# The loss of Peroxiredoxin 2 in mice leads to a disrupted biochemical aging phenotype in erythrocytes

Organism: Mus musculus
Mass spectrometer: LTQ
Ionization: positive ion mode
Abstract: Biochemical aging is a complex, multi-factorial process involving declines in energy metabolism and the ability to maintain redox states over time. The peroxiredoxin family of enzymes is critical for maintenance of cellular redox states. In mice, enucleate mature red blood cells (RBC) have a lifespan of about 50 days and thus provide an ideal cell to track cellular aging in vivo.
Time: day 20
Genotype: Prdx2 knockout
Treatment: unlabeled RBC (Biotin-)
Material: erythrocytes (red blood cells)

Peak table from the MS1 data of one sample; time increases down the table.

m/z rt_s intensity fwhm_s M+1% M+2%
672.5 327 3.2e4 16 - -
648.1 327 2.9e4 5 - -
754.4 327 2.9e4 5 - -
160.4 327 2.8e4 4 - -
652.3 327 2.4e4 3 - -
495.4 327 2.3e4 11 - -
711.6 327 2.1e4 4 - -
863.2 327 1.8e4 4 - -
474.2 327 1.5e4 2 - -
570.1 327 1.5e4 4 - -
715.4 327 1.4e4 2 - -
516.0 327 1.2e4 4 - -
650.0 328 3.8e4 3 - -
771.6 328 3.8e4 2 - -
778.1 328 3.3e4 4 - -
718.2 328 3.3e4 3 - -
489.3 328 2.6e4 8 - -
890.1 328 2.2e4 5 - -
540.4 328 2.0e4 4 - -
653.4 328 1.9e4 2 - -
486.2 328 1.9e4 9 - -
519.6 328 1.6e4 3 - -
836.5 328 5.5e4 11 - -
551.4 328 4.8e4 2 - -
646.6 328 4.8e4 6 - -
829.0 328 3.2e4 3 - -
552.5 328 2.9e4 1 - -
640.4 328 2.5e4 5 - -
596.5 328 2.3e4 4 - -
964.5 328 2.2e4 3 - -
534.4 328 1.8e4 9 - -
499.3 328 1.7e4 13 - -
744.0 328 1.6e4 4 - -
518.2 328 1.1e4 3 - -
407.5 328 6.1e4 20 - -
392.1 328 5.2e4 17 - -
740.5 328 4.8e4 5 - -
327.3 328 4.1e4 4 - -
595.4 328 3.5e4 4 - -
490.3 328 3.4e4 3 - -
555.4 328 2.3e4 2 - -
521.5 328 2.0e4 4 - -
539.5 328 1.7e4 7 - -
831.4 328 1.5e4 3 - -
615.2 328 1.4e4 4 - -
531.4 328 1.3e4 4 - -
950.1 328 1.2e4 3 - -
194.2 328 1.0e4 4 - -
375.3 329 6.4e4 2 - -
746.7 329 5.6e4 2 - -
718.6 329 5.5e4 2 41 -
578.4 329 5.4e4 3 - -
326.2 329 5.0e4 2 - -
628.4 329 4.9e4 2 - -
716.9 329 4.6e4 4 - -
471.2 329 3.3e4 4 - -
713.4 329 3.0e4 5 59 -
406.3 329 3.0e4 10 - -
778.6 329 3.0e4 5 - -
483.4 329 2.9e4 4 - -
726.2 329 2.8e4 7 - -
644.9 329 2.8e4 3 - -
712.4 329 2.4e4 3 - -
509.5 329 2.4e4 7 - -
748.0 329 2.3e4 4 - -
624.3 329 2.0e4 5 - -
844.2 329 1.7e4 4 - -
762.6 329 1.6e4 6 - -
580.0 329 1.5e4 4 - -
153.2 329 1.1e4 5 - -
321.2 329 5.4e4 4 - -
364.1 329 4.3e4 7 - -
369.4 329 3.5e4 4 - -
235.3 329 1.8e4 4 - -
163.2 329 1.5e4 3 - -
190.1 329 1.0e4 4 - -
409.3 330 4.3e4 20 - -
530.4 330 3.3e4 2 - -
829.6 330 3.3e4 4 - -
808.0 330 3.3e4 4 - -
341.3 330 3.0e4 9 - -
774.5 330 2.9e4 12 - -
742.5 330 2.9e4 4 - -
423.1 330 2.7e4 6 - -
802.5 330 2.6e4 4 - -
310.4 330 2.1e4 4 - -
250.2 330 1.7e4 6 - -
554.3 330 1.7e4 7 - -
491.4 330 1.7e4 6 - -
730.4 330 1.6e4 4 - -
652.5 330 1.5e4 3 - -
788.5 330 1.3e4 4 - -
597.6 330 1.2e4 2 - -
607.9 330 3.0e4 3 - -
478.9 330 2.4e4 2 - -
614.2 330 2.2e4 16 - -
851.6 330 2.2e4 5 - -
777.7 330 1.9e4 4 - -
848.2 330 1.7e4 7 - -
487.4 330 1.6e4 3 - -
